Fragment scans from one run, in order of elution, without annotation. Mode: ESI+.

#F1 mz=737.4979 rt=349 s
384.191 176
603.857 173
667.373 157
702.416 186
702.918 219
703.923 160
729.950 222
735.461 180
735.909 160
737.492 999

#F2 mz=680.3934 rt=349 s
133.089 405
159.037 405
179.127 477
327.202 441
366.314 378
543.119 396
662.605 504
666.864 504
677.394 459
680.399 999

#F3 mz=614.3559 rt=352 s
320.181 258
358.151 296
531.111 247
534.654 302
545.342 274
593.382 258
593.669 269
594.032 247
611.353 296
614.354 999

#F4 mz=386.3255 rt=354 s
278.207 140
312.046 182
327.235 213
336.919 167
341.115 152
345.093 149
368.240 140
370.252 143
384.302 273
386.326 999

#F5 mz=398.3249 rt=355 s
100.098 43
190.140 37
271.112 38
296.295 35
339.253 51
355.149 38
357.152 45
375.127 34
382.304 44
398.326 999

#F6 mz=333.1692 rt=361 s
84.898 142
175.939 177
253.213 999
254.214 142
255.228 166
293.218 145
312.194 152
317.221 163
331.222 220
331.266 159

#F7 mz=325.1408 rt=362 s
117.055 243
142.940 409
164.180 276
212.233 276
263.246 204
285.302 243
288.258 204
309.173 215
323.225 281
325.142 999

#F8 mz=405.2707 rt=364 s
180.108 88
246.740 88
277.331 133
291.206 117
317.214 84
318.183 115
335.230 90
337.401 88
403.276 107
405.273 999

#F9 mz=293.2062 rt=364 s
151.097 155
160.133 176
206.091 173
235.205 155
247.213 155
255.123 148
259.209 176
276.179 162
291.191 378
293.207 999

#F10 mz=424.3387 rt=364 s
308.180 352
354.259 274
355.141 676
355.185 246
356.154 310
357.151 640
358.154 506
378.156 281
390.304 246
424.340 999

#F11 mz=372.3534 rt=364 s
219.208 391
243.127 304
253.213 660
261.183 330
261.859 400
285.185 339
313.190 347
339.180 469
369.356 347
372.350 999

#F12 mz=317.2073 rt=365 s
273.198 287
277.225 397
298.268 375
298.313 529
299.197 800
300.198 478
301.213 529
302.213 309
315.192 610
317.210 999

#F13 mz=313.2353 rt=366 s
117.056 121
189.170 117
203.020 125
203.179 125
220.935 103
280.236 90
295.265 84
311.187 106
311.723 95
313.234 999

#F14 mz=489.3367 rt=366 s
165.085 107
183.109 89
288.923 86
331.284 115
402.134 87
451.171 87
451.319 93
454.838 93
475.121 102
489.339 999

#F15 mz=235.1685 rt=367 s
118.991 275
122.063 248
135.055 173
179.079 254
179.103 221
180.105 221
196.195 103
206.895 97
217.188 221
235.169 999

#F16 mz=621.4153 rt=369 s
175.059 344
349.176 277
365.123 324
399.186 331
573.319 331
611.447 371
618.654 304
618.936 344
619.335 412
621.412 999

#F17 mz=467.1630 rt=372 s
263.737 132
327.311 158
374.908 142
384.007 205
399.122 154
399.178 999
400.176 302
411.208 142
441.244 161
465.251 482

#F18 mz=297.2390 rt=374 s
107.085 264
119.082 264
158.971 326
179.138 236
231.129 236
243.205 236
257.248 241
277.216 264
295.224 999
297.235 544

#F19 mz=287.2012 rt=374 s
96.108 581
115.057 671
147.121 537
179.181 760
197.194 492
235.208 611
257.251 775
271.219 194
285.178 596
285.272 999

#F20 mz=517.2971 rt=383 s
134.083 127
377.301 130
412.937 130
433.215 135
452.248 135
506.802 145
514.623 127
514.959 418
515.305 163
517.298 999

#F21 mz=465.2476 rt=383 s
138.919 60
227.207 55
228.206 114
230.117 66
385.293 999
386.299 510
387.300 118
407.322 57
429.245 222
429.281 66

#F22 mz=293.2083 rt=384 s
158.966 313
165.023 373
167.126 295
207.207 259
226.954 283
235.177 277
241.185 241
277.222 241
291.196 355
293.208 999

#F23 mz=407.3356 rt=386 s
101.970 725
227.207 643
239.162 643
257.245 684
338.675 643
340.031 670
341.159 684
390.288 657
404.250 834
407.338 999

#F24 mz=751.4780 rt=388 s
255.225 85
531.255 326
532.261 185
551.305 89
684.853 63
716.418 242
716.938 99
717.429 90
748.443 68
751.480 999

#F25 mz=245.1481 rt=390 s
135.052 230
184.177 270
202.102 230
202.184 67
205.126 385
212.175 223
220.202 412
230.225 277
241.863 169
245.148 999

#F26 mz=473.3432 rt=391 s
188.164 181
209.113 202
311.192 170
353.334 138
372.196 184
379.197 142
470.377 142
470.943 145
471.264 156
473.343 999

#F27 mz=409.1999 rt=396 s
112.020 69
132.997 72
210.110 80
285.161 182
358.229 154
358.740 76
359.234 70
389.094 70
400.260 69
409.203 999

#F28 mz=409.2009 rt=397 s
111.043 87
207.175 105
295.145 80
312.257 78
327.232 80
341.220 128
358.236 318
358.735 95
389.180 97
409.201 999

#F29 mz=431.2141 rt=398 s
188.106 100
221.136 85
222.179 105
226.959 176
235.195 88
367.179 94
380.742 171
428.688 101
429.191 146
431.216 999

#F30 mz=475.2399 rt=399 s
95.088 117
209.162 122
243.145 141
292.943 120
321.211 138
360.882 113
390.988 122
424.268 209
473.303 235
475.238 999

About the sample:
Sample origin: Homo sapiens
Acquired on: maXis
Study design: Skin swab samples were collected from 17 facial spots of one volunteer every day for 10 days to map the skin surface chemistry over time. Beauty products used by the subject were also analysed to relate skin molecules to product exposure.
Preparation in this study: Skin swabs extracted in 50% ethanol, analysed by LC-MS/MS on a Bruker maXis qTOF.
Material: facial skin swab
Time: day 10
Title: 3D molecular analysis of skin surface Time Course -man-Face. MS/MS Data
